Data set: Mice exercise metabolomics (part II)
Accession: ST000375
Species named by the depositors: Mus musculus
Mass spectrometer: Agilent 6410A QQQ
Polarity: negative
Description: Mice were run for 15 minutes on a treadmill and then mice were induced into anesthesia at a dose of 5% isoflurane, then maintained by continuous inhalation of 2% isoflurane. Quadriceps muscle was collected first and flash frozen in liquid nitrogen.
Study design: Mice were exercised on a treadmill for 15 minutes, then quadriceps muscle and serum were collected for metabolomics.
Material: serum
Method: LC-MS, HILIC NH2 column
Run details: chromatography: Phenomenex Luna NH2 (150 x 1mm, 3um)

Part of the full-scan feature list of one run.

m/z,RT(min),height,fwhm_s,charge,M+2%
433.298,15.70,1.1e3,24,-,-
176.900,15.70,1.1e3,29,-,-
351.187,15.70,7.6e2,11,-,-
501.270,15.70,7.0e2,8,-,-
171.141,15.71,9.1e2,6,-,-
366.890,15.73,1.5e3,38,-,-
257.822,15.73,1.2e3,26,-,-
176.896,15.73,9.1e2,11,-,-
136.940,15.75,1.9e3,81,-,-
388.976,15.75,1.5e3,8,-,-
248.048,15.75,9.1e2,8,-,-
273.884,15.75,8.4e2,14,-,-
299.825,15.75,7.7e2,10,-,-
177.044,15.75,7.0e2,7,-,-
325.024,15.76,1.4e3,44,-,-
396.869,15.76,1.2e3,77,-,-
274.883,15.76,1.1e3,10,-,-
211.935,15.76,9.4e2,34,-,-
635.356,15.76,9.2e2,7,-,-
199.811,15.78,2.0e3,12,-,-
313.910,15.78,1.1e3,7,-,-
116.934,15.78,1.0e3,25,-,-
271.163,15.78,8.1e2,10,-,-
249.041,15.80,2.0e3,31,-,-
143.110,15.80,1.3e3,47,-,-
339.035,15.80,1.2e3,26,-,-
461.277,15.80,9.3e2,18,-,-
332.921,15.80,8.0e2,26,-,-
517.278,15.81,8.1e2,17,-,-
338.977,15.83,1.4e3,13,-,-
198.959,15.83,9.6e2,35,-,-
337.901,15.83,9.0e2,31,-,-
173.963,15.85,1.0e3,19,-,-
515.286,15.85,7.4e2,16,-,-
219.853,15.86,7.8e2,8,-,-
170.840,15.86,7.1e2,10,-,-
174.957,15.88,1.3e3,17,-,-
289.915,15.88,1.1e3,22,-,-
195.038,15.88,8.8e2,27,-,-
329.032,15.90,1.9e3,7,-,-
291.089,15.90,1.3e3,8,-,-
313.897,15.90,1.1e3,4,-,-
263.114,15.90,7.2e2,11,-,-
121.033,15.90,7.1e2,8,-,-
310.900,15.91,2.0e3,7,-,-
315.046,15.91,1.3e3,12,-,-
316.882,15.91,1.1e3,6,-,-
291.097,15.91,1.0e3,12,-,-
208.073,15.91,7.4e2,25,-,-
230.990,15.91,7.3e2,17,-,-
157.129,15.93,1.8e3,7,-,-
214.921,15.93,1.1e3,7,-,-
256.241,15.93,1.1e3,49,-,-
635.363,15.93,9.1e2,34,-,-
199.808,15.95,2.1e3,13,-,-
350.865,15.95,1.2e3,38,-,-
171.142,15.95,9.5e2,18,-,-
330.922,15.96,1.6e3,47,-,-
115.080,15.98,1.5e3,32,-,-
513.299,15.98,7.2e2,21,-,-
128.041,15.98,7.2e2,10,-,-
290.909,16.00,1.0e3,8,-,-
268.903,16.00,1.0e3,9,-,-
202.073,16.00,8.7e2,5,-,-
338.901,16.00,7.4e2,14,-,-
310.904,16.01,1.7e3,7,-,-
325.169,16.01,1.3e3,10,-,-
195.909,16.01,1.3e3,72,-,-
261.061,16.01,1.2e3,6,-,-
180.994,16.01,7.2e2,18,-,-
163.842,16.05,1.4e3,8,-,-
203.094,16.05,1.3e3,8,-,-
285.104,16.05,1.1e3,19,-,-
325.025,16.05,1.1e3,6,-,-
433.298,16.05,1.0e3,14,-,-
289.911,16.05,1.0e3,6,-,-
501.269,16.05,8.7e2,17,-,-
116.030,16.05,7.9e2,6,-,-
251.062,16.05,7.7e2,10,-,-
201.115,16.06,8.2e2,9,-,-
219.089,16.06,7.8e2,8,-,-
157.126,16.08,1.6e3,7,-,-
274.883,16.08,1.0e3,13,-,-
205.075,16.08,8.1e2,13,-,-
161.050,16.10,1.0e3,8,-,-
250.985,16.10,7.4e2,19,-,-
159.074,16.11,7.5e2,6,-,-
164.841,16.11,7.0e2,17,-,-
489.284,16.13,1.3e3,29,-,-
488.293,16.16,9.0e2,19,-,-
503.293,16.18,1.2e3,8,-,-
198.974,16.21,1.6e3,9,-,-
396.973,16.21,1.3e3,6,-,-
139.050,16.21,1.0e3,9,-,-
283.282,16.23,2.0e3,11,-,-
160.860,16.23,2.0e3,9,-,-
487.301,16.23,1.8e3,5,-,-
237.008,16.23,1.7e3,9,-,-
240.024,16.23,1.4e3,6,-,-
219.863,16.23,9.0e2,9,-,-
285.118,16.23,8.2e2,9,-,-
477.286,16.25,7.0e2,7,-,-
195.008,16.26,8.0e2,8,-,-
332.929,16.26,7.2e2,16,-,-
515.292,16.26,6.9e2,27,-,-
489.292,16.28,1.1e3,11,-,-
255.842,16.28,1.1e3,9,-,-
542.079,16.28,8.1e2,4,-,-
299.834,16.30,9.6e2,18,-,-
366.907,16.30,9.1e2,9,-,-
314.913,16.31,9.4e2,20,-,-
159.854,16.31,6.8e2,10,-,-
199.816,16.33,1.9e3,8,-,-
162.852,16.33,1.8e3,8,-,-
487.294,16.33,1.7e3,12,-,-
196.921,16.33,1.1e3,8,-,-
297.837,16.33,1.0e3,13,-,-
311.923,16.33,7.9e2,19,-,-
335.919,16.33,6.9e2,17,-,-
330.928,16.35,1.3e3,12,-,-
188.991,16.35,1.0e3,10,-,-
59.021,16.35,8.5e2,14,-,-
255.829,16.36,1.7e3,12,-,-
326.969,16.36,1.5e3,9,-,-
136.898,16.36,1.2e3,17,-,-
396.869,16.36,1.1e3,7,-,-
461.281,16.36,8.4e2,13,-,-
256.244,16.36,7.8e2,7,-,-
143.122,16.38,1.4e3,10,-,-
505.286,16.38,7.3e2,17,-,-
157.133,16.40,1.9e3,13,-,-
195.914,16.40,9.4e2,23,-,-
350.870,16.40,7.5e2,5,-,-
290.923,16.40,7.1e2,7,-,-
337.911,16.40,7.0e2,6,-,-
249.044,16.41,1.7e3,17,-,-
312.918,16.43,2.1e3,13,-,-
136.946,16.43,1.4e3,13,-,-
96.978,16.43,1.4e3,9,-,-
264.054,16.45,1.2e3,8,-,-
806.131,16.45,1.0e3,8,1,-
323.014,16.45,9.7e2,7,-,-
209.944,16.46,1.6e3,10,-,-
318.990,16.48,1.0e3,12,-,-
195.041,16.48,7.9e2,14,-,-
176.901,16.51,9.6e2,5,-,-
350.866,16.51,8.8e2,13,-,-
118.950,16.51,7.6e2,8,-,-
368.931,16.53,7.6e2,7,-,-
289.951,16.56,2.1e3,12,-,-
365.929,16.56,1.5e3,8,-,-
136.894,16.56,8.0e2,36,-,-
197.960,16.56,7.1e2,12,-,-
444.909,16.58,2.0e3,9,-,-
503.280,16.58,1.4e3,120,-,-
115.082,16.58,1.0e3,13,-,-
88.993,16.58,6.9e2,6,-,-
335.906,16.60,1.0e3,9,-,-
270.941,16.61,2.1e3,11,-,-
285.102,16.61,9.5e2,9,-,-
337.901,16.61,8.9e2,8,-,-
188.061,16.61,8.2e2,18,-,-
59.018,16.61,7.6e2,9,-,-
297.826,16.63,1.6e3,116,-,-
214.917,16.63,1.4e3,8,-,-
299.825,16.63,1.3e3,19,-,-
257.932,16.63,9.8e2,10,-,-
332.921,16.63,7.6e2,16,-,-
255.830,16.65,1.6e3,22,-,-
121.033,16.65,7.8e2,13,-,-
221.848,16.65,7.4e2,22,-,-
268.909,16.66,1.2e3,15,-,-
396.875,16.68,1.2e3,10,-,-
274.060,16.68,7.3e2,10,-,-
257.824,16.70,1.7e3,50,-,-
214.922,16.70,1.5e3,11,-,-
196.906,16.70,1.4e3,17,-,-
174.961,16.70,1.1e3,13,-,-
256.244,16.70,9.2e2,11,-,-
337.905,16.70,9.1e2,17,-,-
447.281,16.70,7.6e2,5,-,-
292.899,16.71,2.1e3,19,1,-
162.845,16.71,1.8e3,25,-,-
285.106,16.71,9.2e2,13,-,-
176.052,16.73,1.4e3,17,-,-
314.912,16.73,1.2e3,16,-,-
160.847,16.75,2.0e3,15,-,-
270.944,16.75,1.1e3,8,-,-
133.016,16.75,9.7e2,14,-,-
261.062,16.76,1.1e3,11,-,-
290.916,16.76,7.2e2,10,-,-
271.164,16.76,7.0e2,16,-,-
325.023,16.78,1.2e3,40,-,-
265.045,16.78,8.9e2,14,-,-
198.959,16.80,1.3e3,17,-,-
439.060,16.80,1.2e3,9,-,-
209.071,16.80,7.2e2,18,-,-
157.128,16.81,1.9e3,25,-,-
419.039,16.81,1.8e3,7,-,-
517.032,16.81,1.8e3,8,-,-
